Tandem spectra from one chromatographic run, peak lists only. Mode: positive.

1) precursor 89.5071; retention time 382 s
74.999 = 72
78.000 = 148
82.943 = 58
86.940 = 39
87.004 = 1000
88.004 = 138

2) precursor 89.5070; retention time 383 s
81.939 = 140
84.997 = 203
86.005 = 250
86.088 = 81
87.005 = 1000
88.004 = 302

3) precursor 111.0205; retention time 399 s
75.997 = 32
78.000 = 67
79.000 = 40
87.005 = 1000
88.003 = 105
88.953 = 65
90.000 = 32
90.948 = 101
96.010 = 375
97.011 = 236
98.009 = 37
98.950 = 41
99.947 = 86
100.947 = 38
101.948 = 28
105.017 = 30
106.015 = 121
108.958 = 99

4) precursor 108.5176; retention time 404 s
77.004 = 75
77.980 = 38
77.999 = 61
85.002 = 65
86.007 = 155
87.004 = 1000
95.014 = 125
96.010 = 391
97.002 = 67
98.950 = 52
100.942 = 63
106.014 = 56

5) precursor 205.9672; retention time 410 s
84.959 = 1000
85.945 = 78
113.965 = 240
114.013 = 178
115.057 = 109
117.960 = 112
128.950 = 132
129.066 = 85
133.954 = 128
134.956 = 132
134.972 = 97
135.011 = 151
135.945 = 140
150.979 = 112
155.972 = 143
159.971 = 140
175.026 = 159
178.138 = 97

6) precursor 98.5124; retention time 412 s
77.999 = 87
86.007 = 159
87.004 = 1000
88.966 = 92
90.945 = 161
96.010 = 177
97.011 = 95

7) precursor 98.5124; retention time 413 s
77.999 = 210
87.004 = 503
90.946 = 825
92.945 = 154
96.011 = 1000

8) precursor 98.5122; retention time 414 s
77.996 = 110
87.003 = 96
88.005 = 143
90.946 = 267
95.011 = 118
96.010 = 1000

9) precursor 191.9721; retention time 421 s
74.952 = 242
90.947 = 1000
100.943 = 294
101.942 = 175
102.949 = 265
105.071 = 232
105.960 = 541
106.970 = 256
107.048 = 171
108.958 = 242
115.957 = 294
116.965 = 261
118.940 = 488
123.966 = 446
132.959 = 403
134.973 = 232
136.953 = 355
150.089 = 246

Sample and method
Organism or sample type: Mus musculus
Mass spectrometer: maXis
Material: heart tissue
Health: uninfected control
Project: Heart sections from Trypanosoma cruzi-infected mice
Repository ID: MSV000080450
